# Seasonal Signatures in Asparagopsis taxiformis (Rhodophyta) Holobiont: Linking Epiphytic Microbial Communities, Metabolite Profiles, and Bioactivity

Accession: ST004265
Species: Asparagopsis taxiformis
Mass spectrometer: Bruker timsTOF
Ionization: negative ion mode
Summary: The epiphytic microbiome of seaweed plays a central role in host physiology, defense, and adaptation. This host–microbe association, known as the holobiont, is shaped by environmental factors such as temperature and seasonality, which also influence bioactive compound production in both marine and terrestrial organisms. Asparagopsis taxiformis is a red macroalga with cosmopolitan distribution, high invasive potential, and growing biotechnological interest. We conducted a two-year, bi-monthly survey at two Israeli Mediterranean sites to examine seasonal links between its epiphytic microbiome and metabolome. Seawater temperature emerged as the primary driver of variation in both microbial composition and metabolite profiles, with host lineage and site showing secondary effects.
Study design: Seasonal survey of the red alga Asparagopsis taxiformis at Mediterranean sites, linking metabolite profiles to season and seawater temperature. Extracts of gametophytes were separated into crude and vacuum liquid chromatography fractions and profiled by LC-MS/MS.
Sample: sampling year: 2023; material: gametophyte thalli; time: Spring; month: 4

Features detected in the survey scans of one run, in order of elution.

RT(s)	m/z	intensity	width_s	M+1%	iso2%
30	302.8076	9.6e3	7	-	-
30	188.9056	9.2e3	14	-	-
30	222.8814	9.2e3	7	-	-
30	248.8152	8.9e3	7	-	-
30	176.9601	8.7e3	9	-	-
30	162.9206	8.6e3	9	-	-
30	238.8354	8.3e3	5	-	-
30	468.6542	8.1e3	5	-	-
30	178.9176	8.0e3	7	-	-
30	198.8869	7.7e3	10	-	-
30	176.9196	7.6e3	7	-	-
30	196.8893	7.2e3	9	-	-
30	238.9208	7.1e3	8	-	-
30	458.7554	7.0e3	7	-	-
30	218.8898	7.0e3	7	-	-
30	250.8129	6.7e3	7	-	-
30	280.9321	6.7e3	7	-	-
30	414.7330	6.6e3	7	-	-
30	206.9302	6.2e3	9	-	-
30	182.9303	6.0e3	7	-	-
30	326.8134	6.0e3	7	-	-
30	104.9750	5.9e3	7	-	-
30	184.9281	5.8e3	7	-	-
30	162.9620	5.8e3	7	-	-
30	208.9284	5.7e3	9	-	-
30	234.9076	5.6e3	7	-	-
32	244.8284	1.7e5	7	-	-
32	220.8298	1.3e5	7	-	-
32	324.7549	1.3e5	7	-	-
32	326.7528	1.3e5	7	-	-
32	209.0953	1.3e5	7	-	-
32	242.8305	9.2e4	7	-	-
32	246.8263	8.0e4	7	-	-
32	418.7815	7.6e4	9	8	92
32	366.7653	6.4e4	9	-	-
32	368.7632	6.3e4	9	-	-
32	322.7571	4.6e4	7	-	-
32	328.7509	4.2e4	7	-	-
32	488.6668	3.4e4	7	-	-
32	486.6693	3.1e4	7	-	-
32	414.6840	3.0e4	9	-	-
32	270.8266	2.8e4	9	-	-
32	490.6644	2.6e4	5	-	-
32	340.7502	2.6e4	7	-	-
32	342.7481	2.6e4	7	-	-
32	344.7811	2.6e4	9	-	-
32	422.7775	2.6e4	9	-	-
32	416.7835	2.6e4	9	-	-
32	346.7792	2.4e4	9	-	-
32	181.0542	2.4e4	7	-	-
32	344.7417	2.3e4	12	-	-
32	538.6641	2.2e4	7	-	-
32	364.7672	2.1e4	9	-	-
32	416.6821	2.1e4	9	-	-
32	412.6859	2.1e4	9	-	-
32	370.7613	2.1e4	7	-	-
32	292.8148	2.0e4	5	-	-
32	290.8168	2.0e4	7	-	-
32	508.6746	2.0e4	5	-	-
32	484.6714	1.9e4	7	-	-
32	179.0387	1.9e4	7	-	-
32	536.6656	1.6e4	7	-	-
32	103.0039	1.5e4	11	-	-
32	115.0766	1.5e4	9	-	-
32	399.7871	1.5e4	9	-	-
32	401.7851	1.5e4	9	31	34
32	308.8271	1.4e4	7	-	-
32	310.8254	1.4e4	7	-	-
32	540.6633	1.3e4	7	-	-
32	164.9197	1.2e4	7	-	-
32	320.8446	1.2e4	9	-	-
32	166.9175	1.2e4	7	-	-
32	252.7522	1.2e4	5	-	-
32	250.7544	1.1e4	5	-	-
32	309.9858	1.1e4	7	-	-
32	302.8342	1.1e4	7	-	-
32	482.6952	1.1e4	5	-	-
32	322.8424	1.1e4	7	-	-
32	171.0664	1.0e4	7	-	-
32	221.9232	1.0e4	7	-	-
32	121.0297	9.5e3	5	-	-
32	219.9257	9.5e3	7	-	-
32	338.7521	9.3e3	7	-	-
32	192.9147	8.7e3	17	-	-
32	300.8360	8.7e3	7	-	-
32	194.9124	8.6e3	17	-	-
32	348.7770	8.6e3	9	-	-
32	334.7577	7.9e3	5	-	-
32	480.6954	7.8e3	5	-	-
32	400.7712	7.6e3	7	-	-
32	342.7824	7.4e3	9	-	-
32	322.7395	7.4e3	7	-	-
32	112.9875	7.0e3	11	-	-
32	332.7599	6.9e3	7	-	-
32	402.7691	6.8e3	9	-	-
32	460.7537	6.4e3	7	-	-
32	190.8971	6.2e3	7	-	-
32	410.6878	6.1e3	5	-	-
32	442.6796	5.7e3	5	-	-
32	192.8952	5.7e3	7	-	-
34	228.8335	3.1e4	17	-	-
34	332.7284	2.0e4	14	-	-
34	286.7397	1.9e4	18	-	-
34	334.7267	1.8e4	14	-	-
34	230.8313	1.6e4	12	-	-
34	226.8351	1.6e4	16	-	-
34	288.7380	8.6e3	21	-	-
34	134.9858	7.7e3	7	-	-
35	348.7369	5.6e4	14	6	-
35	346.7388	5.4e4	14	-	-
35	200.8383	3.2e4	17	-	-
35	198.8404	1.8e4	14	-	-
35	202.8363	1.7e4	15	-	-
35	180.9334	6.9e3	10	-	-
35	178.9353	5.6e3	10	-	-
39	354.8466	9.7e3	17	-	-
41	356.8447	2.0e4	16	7	47
41	201.0259	8.1e3	14	21	17
42	446.6741	6.6e3	17	-	-
43	174.9928	1.1e4	43	-	-
43	171.8995	6.6e3	21	-	-
45	213.8513	3.5e4	18	-	-
46	215.8493	7.2e4	17	-	-
46	217.0036	6.5e4	50	-	-
46	217.8473	3.8e4	17	-	-
46	217.8882	8.6e3	18	-	-
46	168.9469	6.8e3	16	-	-
47	261.8382	4.9e4	14	-	-
47	263.8356	4.8e4	14	-	-
47	153.9161	6.6e3	16	-	-
47	310.9431	5.9e3	20	-	-
50	214.8941	8.4e4	17	5	25
50	212.8964	6.1e4	17	5	-
50	309.8239	5.1e4	17	-	-
52	120.9117	8.5e3	46	-	-
54	258.8440	5.7e5	32	5	50
54	256.8461	2.8e5	32	5	-
54	118.9138	9.3e3	45	-	-
89	121.0298	6.1e3	73	-	-
133	222.9155	5.5e3	221	-	-
265	292.7651	8.2e3	149	-	-
265	464.6675	6.0e3	30	-	-
265	466.6653	5.7e3	31	-	-
266	294.7630	8.6e3	147	-	-
275	320.7597	6.1e3	13	-	-
275	322.7580	5.8e3	15	-	-
278	144.0458	1.5e4	14	-	-
281	304.9325	7.4e3	12	-	-
283	179.0354	1.1e4	13	-	-
288	242.1770	9.6e3	9	-	-
291	328.7238	2.3e4	19	-	-
292	330.7216	1.1e4	19	-	-
294	326.7260	1.9e4	20	-	-
294	500.6852	9.7e3	18	-	-
294	502.6828	6.1e3	18	-	-
295	324.7281	5.9e3	19	-	-
297	342.9019	7.2e3	11	-	-
300	178.0514	1.2e4	11	-	-
300	150.0022	1.0e4	10	-	-
300	538.7005	5.7e3	11	-	-
303	568.6924	7.6e3	21	-	-
305	402.8343	1.2e4	10	-	-
305	570.6908	1.1e4	21	13	64
315	162.8414	7.9e4	37	-	-
315	516.6802	1.7e4	12	10	66
315	514.6820	1.1e4	13	-	-
316	374.6714	1.3e5	34	4	-
316	668.5292	6.2e3	14	-	-
318	160.8434	1.6e5	37	-	-
318	370.6756	1.4e5	34	4	-
318	158.8454	8.5e4	37	-	-
318	670.5269	6.4e3	12	-	-
319	368.6776	3.6e4	35	4	-
320	372.6736	2.0e5	35	4	-
320	376.6695	3.3e4	35	4	-
320	228.8334	7.1e3	37	-	-
323	239.0783	1.4e4	32	18	-
325	418.2006	4.2e4	8	25	-
325	453.8256	2.2e4	22	16	60
328	293.1767	8.6e4	7	19	-
328	236.1061	3.0e4	7	16	-
328	482.6743	2.8e4	7	-	-
328	480.6764	1.9e4	7	-	-
328	484.6722	1.9e4	7	-	-
328	221.1551	1.7e4	7	-	-
328	157.1238	1.6e4	9	-	-
328	451.8278	1.1e4	22	-	-
330	460.6718	1.3e4	9	-	-
330	462.6698	8.8e3	9	-	-
330	458.6738	8.3e3	9	-	-
330	598.6859	7.8e3	10	-	-
330	642.5098	6.8e3	7	-	-
331	492.5949	1.1e5	9	5	95
331	490.5970	5.7e4	9	5	-
331	496.5909	5.4e4	9	5	17
331	488.5991	1.2e4	7	-	-
331	412.6686	6.4e3	9	-	-
331	164.0720	5.5e3	9	-	-
334	452.6632	8.9e3	8	-	-
334	454.6612	6.3e3	6	-	-
